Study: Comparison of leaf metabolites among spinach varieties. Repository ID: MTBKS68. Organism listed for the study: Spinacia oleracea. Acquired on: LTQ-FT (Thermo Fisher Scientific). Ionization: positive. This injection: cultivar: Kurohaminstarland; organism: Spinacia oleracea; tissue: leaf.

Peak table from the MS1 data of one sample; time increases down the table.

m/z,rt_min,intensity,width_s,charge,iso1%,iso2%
235.183,47.74,7.2e3,22,-,-,-
540.613,47.77,3.8e4,35,-,-,-
188.019,47.77,1.4e4,42,-,-,-
754.541,47.77,1.4e4,47,-,-,-
261.529,47.77,1.4e4,55,-,-,-
1183.671,47.77,1.2e4,15,2,130,-
758.589,47.77,1.1e4,35,-,-,-
784.640,47.79,2.2e4,30,1,69,-
784.510,47.79,2.0e4,36,-,-,-
381.036,47.79,1.9e4,62,-,-,-
392.785,47.79,1.6e4,47,-,-,-
770.492,47.79,1.4e4,35,-,-,-
784.491,47.79,1.4e4,20,1,73,-
784.480,47.79,1.2e4,15,-,-,-
785.483,47.79,1.0e4,32,-,-,-
784.698,47.79,7.7e3,20,-,-,-
1495.672,47.82,1.8e4,10,-,-,-
392.277,47.82,1.2e4,17,-,-,-
261.524,47.82,7.6e3,23,-,-,-
780.489,47.82,7.3e3,24,-,-,-
310.311,47.85,1.8e4,24,-,-,-
760.578,47.85,1.6e4,27,-,-,-
189.018,47.85,1.3e4,32,-,-,-
261.533,47.88,2.4e4,24,-,-,-
766.481,47.88,2.3e4,52,1,59,-
583.416,47.88,2.2e4,23,-,-,-
1132.747,47.88,1.9e4,81,1,55,-
235.165,47.88,1.4e4,27,-,-,-
609.302,47.88,1.2e4,36,-,-,-
780.573,47.88,1.2e4,72,-,-,-
393.230,47.91,3.5e4,46,-,-,-
764.505,47.91,3.0e4,32,-,-,-
767.543,47.91,1.8e4,20,-,-,-
1125.544,47.91,1.3e4,17,-,-,-
789.781,47.91,8.7e3,24,-,-,-
1101.734,47.91,7.9e3,10,-,-,-
587.469,47.91,6.4e3,10,-,-,-
784.412,47.91,5.1e3,19,-,-,-
602.448,47.97,5.9e3,13,-,-,-
292.722,48.00,8.9e3,18,-,-,-
300.711,48.00,8.4e3,13,-,-,-
188.019,48.02,1.2e4,40,-,-,-
748.537,48.02,9.1e3,40,-,-,-
378.041,48.05,3.1e4,12,-,-,-
261.533,48.05,2.1e4,15,-,-,-
765.553,48.05,1.7e4,33,-,-,-
1355.739,48.05,1.6e4,24,-,-,-
601.444,48.05,1.2e4,40,-,-,-
786.612,48.08,1.9e4,13,-,-,-
235.165,48.08,1.4e4,16,-,-,-
292.732,48.08,7.7e3,24,-,-,-
567.442,48.11,2.7e4,38,-,-,-
909.561,48.11,2.1e4,29,-,-,-
292.727,48.11,1.9e4,31,-,-,-
394.337,48.11,1.1e4,23,-,-,-
758.540,48.11,9.5e3,40,-,-,-
585.417,48.11,9.1e3,41,-,-,-
643.566,48.11,7.6e3,15,-,-,-
602.439,48.13,1.7e4,25,-,-,-
1496.015,48.13,1.3e4,42,-,-,-
618.425,48.13,1.2e4,46,-,-,-
766.557,48.13,5.7e3,8,-,-,-
378.029,48.16,1.8e4,14,-,-,-
1286.177,48.16,1.7e4,40,1,92,-
307.227,48.16,1.5e4,26,-,-,-
864.586,48.19,4.3e4,40,1,55,-
769.488,48.19,3.4e4,60,-,-,-
627.482,48.19,3.2e4,43,1,30,-
1494.959,48.19,1.9e4,21,-,-,-
300.714,48.19,1.3e4,16,-,-,-
292.730,48.19,9.0e3,33,-,-,-
585.480,48.19,8.7e3,40,-,-,-
1494.008,48.21,2.6e4,33,1,124,-
1124.538,48.21,2.0e4,41,-,-,-
1140.236,48.21,1.7e4,43,-,-,-
784.502,48.21,1.3e4,21,-,-,-
786.527,48.21,1.1e4,32,-,-,-
787.560,48.21,1.1e4,28,-,-,-
392.274,48.21,1.0e4,54,-,-,-
764.471,48.21,9.8e3,26,-,-,-
786.751,48.21,4.7e3,13,-,-,-
806.546,48.24,2.0e4,26,1,48,-
1123.543,48.24,1.1e4,46,-,-,-
729.497,48.27,2.8e4,38,1,42,-
392.800,48.27,2.5e4,20,-,-,-
792.566,48.27,2.0e4,40,1,52,-
748.525,48.27,1.7e4,40,-,-,-
335.258,48.27,1.6e4,31,-,-,-
1288.181,48.27,1.3e4,28,-,-,-
785.499,48.27,1.2e4,16,-,-,-
373.748,48.27,8.0e3,28,-,-,-
587.469,48.27,7.2e3,21,-,-,-
617.421,48.29,3.1e4,62,-,-,-
765.506,48.29,1.2e4,26,-,-,-
785.653,48.29,9.1e3,8,-,-,-
817.561,48.32,2.4e4,47,1,42,-
1122.540,48.32,1.8e4,52,-,-,-
699.598,48.32,1.8e4,45,-,-,-
609.263,48.32,1.8e4,13,-,-,-
831.577,48.32,1.6e4,28,-,-,-
1495.681,48.32,1.5e4,70,-,-,-
1139.733,48.32,1.2e4,40,-,-,-
586.474,48.32,1.2e4,48,-,-,-
784.480,48.32,8.5e3,19,-,-,-
645.593,48.32,8.5e3,23,-,-,-
784.683,48.32,8.0e3,24,-,-,-
393.731,48.35,2.1e4,65,-,-,-
394.333,48.35,1.4e4,30,-,-,-
834.577,48.35,1.2e4,35,-,-,-
748.452,48.35,5.7e3,14,-,-,-
764.565,48.37,2.0e4,16,1,50,-
382.268,48.37,1.3e4,10,-,-,-
810.402,48.37,1.0e4,11,2,78,-
778.568,48.37,8.6e3,43,-,-,-
393.739,48.37,4.4e3,10,-,-,-
392.298,48.40,4.2e4,59,1,24,-
587.460,48.40,3.8e4,16,-,-,-
766.983,48.40,3.1e4,14,-,-,-
261.533,48.40,1.9e4,21,3,41,-
382.030,48.40,1.6e4,45,-,-,-
770.492,48.40,1.6e4,24,-,-,-
740.525,48.40,1.3e4,21,-,-,-
786.496,48.40,1.3e4,25,-,-,-
754.543,48.40,1.3e4,10,-,-,-
787.583,48.40,1.2e4,21,-,-,-
189.018,48.40,1.1e4,9,-,-,-
1493.955,48.40,9.0e3,14,-,-,-
758.490,48.40,7.4e3,20,-,-,-
811.477,48.40,4.9e3,14,-,-,-
765.553,48.43,1.6e4,15,-,-,-
610.275,48.43,9.9e3,19,-,-,-
1140.738,48.46,1.1e4,50,-,-,-
1124.658,48.46,1.1e4,14,-,-,-
1101.672,48.46,9.0e3,19,-,-,-
1125.544,48.46,8.8e3,16,-,-,-
378.029,48.49,2.1e4,12,-,-,-
376.022,48.49,6.8e3,22,-,-,-
644.593,48.52,3.3e4,64,-,-,-
393.230,48.52,3.1e4,19,-,-,-
376.031,48.52,2.7e4,95,-,-,-
785.464,48.52,2.2e4,19,-,-,-
1355.740,48.52,1.0e4,10,-,-,-
784.461,48.52,7.2e3,22,-,-,-
764.505,48.54,2.3e4,9,1,40,-
266.233,48.54,1.5e4,24,-,-,-
811.919,48.54,1.0e4,47,-,-,-
785.020,48.54,6.8e3,22,-,-,-
1184.673,48.57,1.2e4,16,-,-,-
304.642,48.57,9.5e3,12,-,-,-
872.580,48.57,8.4e3,29,-,-,-
392.277,48.57,7.2e3,30,2,42,-
1118.658,48.57,4.4e3,21,-,-,-
376.042,48.60,2.6e4,17,-,-,-
742.540,48.60,1.7e4,51,-,-,-
392.270,48.60,4.8e3,36,2,63,-
758.599,48.60,4.3e3,14,-,-,-
1083.687,48.63,2.2e4,140,-,-,-
235.165,48.63,1.7e4,31,-,-,-
786.467,48.63,1.2e4,35,-,-,-
352.244,48.63,9.4e3,42,-,-,-
786.527,48.63,6.4e3,30,-,-,-
249.181,48.66,1.2e4,38,-,-,-
787.561,48.66,4.6e3,17,-,-,-
1066.237,48.69,1.4e4,23,3,197,-
188.019,48.69,1.2e4,58,-,-,-
380.042,48.69,6.6e3,18,-,-,-
738.482,48.72,1.2e4,53,-,-,-
188.016,48.75,3.6e3,12,-,-,-
1200.765,48.78,2.3e4,140,-,-,-
1214.781,48.78,2.0e4,138,1,65,-
758.542,48.78,6.9e3,30,-,-,-
380.026,48.78,5.1e3,16,-,-,-
236.184,48.81,3.4e4,31,-,-,-
740.513,48.81,2.1e4,46,-,-,-
717.527,48.81,2.1e4,52,-,-,-
610.303,48.81,5.1e3,22,-,-,-
784.667,48.81,4.8e3,18,-,-,-
188.019,48.87,8.5e3,17,-,-,-
266.232,48.90,1.6e4,13,-,-,-
392.796,48.90,1.0e4,11,-,-,-
327.271,48.90,7.5e3,38,-,-,-
739.526,48.90,7.1e3,24,-,-,-
716.500,48.90,3.4e3,11,-,-,-
1393.863,48.93,2.2e4,89,1,47,-
739.485,48.93,5.4e3,45,-,-,-
719.602,48.96,6.3e3,36,-,-,-
785.605,48.99,3.1e4,13,-,-,-
768.562,48.99,7.6e3,40,-,-,-
738.534,48.99,5.3e3,36,-,-,-
1392.860,49.02,2.7e4,95,-,-,-
266.232,49.02,1.5e4,49,-,-,-
810.378,49.02,1.1e4,81,-,-,-
570.325,49.02,7.8e3,23,-,-,-
394.336,49.05,6.7e3,11,-,-,-
674.439,49.09,6.3e3,25,-,-,-
541.281,49.12,2.0e4,30,-,-,-
411.769,49.12,1.1e4,19,-,-,-
787.558,49.12,5.1e3,11,-,-,-
236.184,49.15,3.7e4,10,-,-,-
392.795,49.18,7.7e3,13,-,-,-
378.046,49.18,4.5e3,40,-,-,-
901.665,49.21,1.6e4,74,1,45,-
394.320,49.21,8.1e3,45,-,-,-
740.525,49.21,6.9e3,13,-,-,-
1102.730,49.21,6.1e3,15,-,-,-
1202.769,49.21,6.0e3,40,-,-,-
1118.656,49.24,5.2e3,13,-,-,-
376.031,49.28,2.0e4,38,-,-,-
811.921,49.28,1.2e4,21,-,-,-
811.380,49.28,4.3e3,23,-,-,-
411.770,49.34,7.5e3,32,-,-,-
1254.537,49.34,3.9e3,21,-,-,-
778.554,49.34,2.8e3,21,-,-,-
1218.775,49.37,2.0e4,99,-,-,-
617.420,49.40,1.6e4,28,-,-,-
553.261,49.40,1.1e4,55,3,70,-
188.019,49.40,1.0e4,36,-,-,-
189.018,49.40,8.2e3,23,-,-,-
714.567,49.40,4.9e3,23,-,-,-
304.641,49.43,7.2e3,53,-,-,-
599.409,49.53,2.0e4,38,-,-,-
1201.769,49.53,1.7e4,94,-,-,-
810.880,49.53,8.8e3,100,-,-,-
1141.592,49.53,3.5e3,13,-,-,-
379.038,49.56,2.8e4,9,-,-,-
785.605,49.56,1.8e4,15,-,-,-
822.541,49.56,9.9e3,74,-,-,-
570.828,49.56,4.8e3,32,-,-,-
615.404,49.62,2.8e4,24,1,45,-
633.414,49.62,1.2e4,22,-,-,-
806.568,49.62,9.4e3,60,-,-,-
600.412,49.62,9.2e3,23,-,-,-
902.669,49.62,5.1e3,19,-,-,-
716.485,49.62,4.7e3,60,-,-,-
1232.791,49.65,6.0e3,36,-,-,-
540.595,49.69,3.4e3,22,-,-,-
1103.702,49.72,1.0e4,105,-,-,-
1219.778,49.75,1.4e4,49,-,-,-
249.206,49.75,6.6e3,43,-,-,-
392.789,49.75,4.9e3,28,-,-,-
1065.635,49.75,4.9e3,15,-,-,-
758.586,49.75,3.8e3,28,-,-,-
392.295,49.81,1.2e4,21,-,-,-
758.542,49.81,3.6e3,24,-,-,-
583.414,49.84,1.8e4,13,-,-,-
1220.781,49.84,5.7e3,40,-,-,-
1202.706,49.84,5.1e3,15,-,-,-
553.596,49.87,9.6e3,30,-,-,-
786.576,49.87,8.9e3,13,-,-,-
754.538,49.87,6.6e3,45,-,-,-
1102.730,49.87,5.9e3,19,-,-,-
1202.769,49.90,7.2e3,15,-,-,-
688.491,49.94,1.2e4,19,1,34,-
540.600,49.94,3.8e3,13,-,-,-
796.594,49.97,2.6e4,40,1,61,-
266.232,49.97,1.5e4,47,-,-,-
810.935,49.97,5.1e3,13,-,-,-
224.185,49.97,3.7e3,17,-,-,-
490.425,50.00,3.1e4,51,1,27,-
1100.712,50.00,2.1e4,113,-,-,-
376.031,50.00,1.9e4,13,-,-,-
785.525,50.00,5.3e3,41,-,-,-
280.248,50.00,4.4e3,15,-,-,-
235.165,50.03,1.9e4,36,-,-,-
352.244,50.03,1.2e4,96,-,-,-
1099.700,50.06,9.2e3,32,-,-,-
551.350,50.06,7.0e3,19,-,-,-
143.118,50.09,4.0e3,21,-,-,-
617.514,50.12,1.3e4,51,-,-,-
608.267,50.12,1.0e4,78,-,-,-
1118.659,50.12,6.7e3,30,-,-,-
779.566,50.12,6.1e3,43,-,-,-
810.434,50.12,4.1e3,60,-,-,-
391.284,50.16,1.2e4,26,-,-,-
1098.699,50.16,8.5e3,34,-,-,-
236.184,50.19,4.3e4,47,-,-,-
1122.643,50.19,7.4e3,51,-,-,-
619.436,50.22,2.7e4,11,1,47,-
732.562,50.22,1.6e4,21,-,-,-
617.419,50.22,1.4e4,13,-,-,-
601.425,50.22,1.2e4,11,-,-,-
930.615,50.22,1.0e4,38,-,-,-
769.486,50.22,7.8e3,9,-,-,-
394.325,50.22,7.3e3,23,-,-,-
1083.617,50.22,3.4e3,21,-,-,-
801.550,50.25,6.9e3,34,-,-,-
1253.529,50.25,5.3e3,17,-,-,-
304.645,50.25,3.8e3,19,-,-,-
188.017,50.28,8.4e3,9,-,-,-
607.265,50.31,2.6e4,166,-,-,-
235.182,50.31,2.0e4,15,-,-,-
1084.689,50.31,1.4e4,45,-,-,-
188.020,50.31,9.9e3,19,-,-,-
188.021,50.31,4.1e3,11,-,-,-
189.018,50.35,7.1e3,27,-,-,-
1142.662,50.38,6.5e3,13,-,-,-
380.023,50.38,5.0e3,53,-,-,-
810.935,50.38,4.8e3,17,-,-,-
784.701,50.38,4.8e3,15,-,-,-
304.636,50.38,4.1e3,15,-,-,-
780.521,50.38,4.1e3,49,-,-,-
777.552,50.41,2.3e4,32,-,-,-
235.165,50.44,1.8e4,24,-,-,-
408.252,50.44,6.8e3,9,-,-,-
719.601,50.44,6.1e3,24,-,-,-
188.019,50.50,1.1e4,47,-,-,-
189.018,50.50,7.5e3,24,-,-,-
609.264,50.53,2.0e4,120,-,-,-
1124.619,50.53,7.1e3,34,-,-,-
795.548,50.53,6.5e3,24,-,-,-
726.360,50.56,4.1e4,153,-,-,-
800.535,50.56,1.3e4,21,-,-,-
392.301,50.56,6.5e3,69,-,-,-
235.177,50.60,1.8e4,47,-,-,-
1120.729,50.60,1.6e4,110,-,-,-
1495.681,50.60,1.3e4,83,-,-,-
616.408,50.60,9.3e3,20,-,-,-
616.502,50.63,2.1e4,32,-,-,-
808.594,50.63,1.3e4,37,-,-,-
1199.189,50.63,6.4e3,19,-,-,-
1139.590,50.63,5.7e3,72,-,-,-
758.541,50.63,3.5e3,22,-,-,-
815.507,50.66,2.2e4,39,1,59,-
799.534,50.66,2.2e4,34,-,-,-
615.405,50.69,1.6e4,24,-,-,-
778.555,50.69,1.0e4,32,-,-,-
304.643,50.69,8.6e3,22,-,-,-
1253.534,50.69,6.6e3,19,-,-,-
872.578,50.72,1.3e4,58,-,-,-
553.262,50.72,1.1e4,57,-,-,-
188.021,50.72,4.6e3,7,-,-,-
609.264,50.75,2.4e4,43,-,-,-
727.363,50.75,1.6e4,90,-,-,-
718.598,50.75,1.4e4,97,-,-,-
585.451,50.75,1.0e4,15,-,-,-
304.641,50.75,9.9e3,57,-,-,-
795.599,50.75,5.3e3,20,-,-,-
376.030,50.78,2.7e4,36,-,-,-
408.253,50.78,9.3e3,24,-,-,-
599.409,50.81,1.3e4,37,-,-,-
392.796,50.81,5.5e3,15,-,-,-
583.415,50.84,7.5e3,13,-,-,-
378.046,50.84,7.0e3,54,-,-,-
618.429,50.87,2.4e4,11,-,-,-
601.425,50.87,2.4e4,9,-,-,-
617.420,50.91,2.7e4,15,-,-,-
188.019,50.91,1.2e4,14,-,-,-
570.458,50.94,7.4e3,9,-,-,-
785.525,50.94,6.3e3,20,-,-,-
785.464,50.94,4.8e3,13,-,-,-
381.035,50.97,2.4e4,60,-,-,-
189.018,50.97,8.2e3,40,-,-,-
1126.690,50.97,7.6e3,20,-,-,-
235.182,51.00,2.6e4,9,-,-,-
871.574,51.03,2.3e4,72,-,-,-
1106.671,51.03,1.1e4,40,-,-,-
402.811,51.03,9.8e3,39,-,-,-
377.033,51.05,5.0e3,20,-,-,-
377.036,51.05,4.8e3,14,-,-,-
683.075,51.08,8.0e3,21,-,-,-
643.587,51.11,4.0e4,188,-,-,-
610.268,51.11,8.5e3,8,-,-,-
1124.618,51.11,8.2e3,40,-,-,-
1103.700,51.11,7.8e3,16,-,-,-
304.147,51.13,1.7e4,8,-,-,-
392.294,51.16,9.7e3,29,-,-,-
617.420,51.18,2.9e4,16,1,41,-
619.436,51.21,3.0e4,13,1,47,-
601.425,51.21,2.4e4,11,1,41,-
394.332,51.21,1.2e4,29,-,-,-
607.393,51.21,6.4e3,11,-,-,-
732.562,51.23,1.3e4,28,-,-,-
202.432,51.26,2.0e4,26,3,49,-
724.371,51.26,1.9e4,25,-,-,-
266.232,51.26,1.7e4,79,-,-,-
1105.668,51.26,1.7e4,46,-,-,-
1132.740,51.26,1.1e4,10,-,-,-
607.239,51.26,1.1e4,18,-,-,-
702.214,51.26,9.9e3,11,-,-,-
618.420,51.26,8.4e3,11,-,-,-
117.590,51.29,9.0e3,16,-,-,-
202.431,51.32,1.5e4,18,-,-,-
394.338,51.32,1.4e4,12,-,-,-
188.019,51.34,1.4e4,18,-,-,-
249.181,51.34,1.3e4,97,-,-,-
202.429,51.34,7.0e3,15,-,-,-
607.249,51.37,1.8e4,20,-,-,-
623.287,51.37,1.1e4,26,-,-,-
1214.513,51.37,5.8e3,10,-,-,-
639.281,51.40,1.1e4,26,-,-,-
303.637,51.40,7.2e3,37,-,-,-
202.427,51.40,6.9e3,25,-,-,-
645.247,51.43,3.7e4,37,1,38,-
629.273,51.43,3.6e4,34,1,28,-
304.153,51.43,1.5e4,17,-,-,-
607.362,51.43,4.4e3,25,-,-,-
303.642,51.46,3.2e4,16,2,49,-
1126.686,51.46,1.0e4,8,-,-,-
235.164,51.46,6.8e3,15,-,-,-
701.283,51.48,8.0e3,13,-,-,-
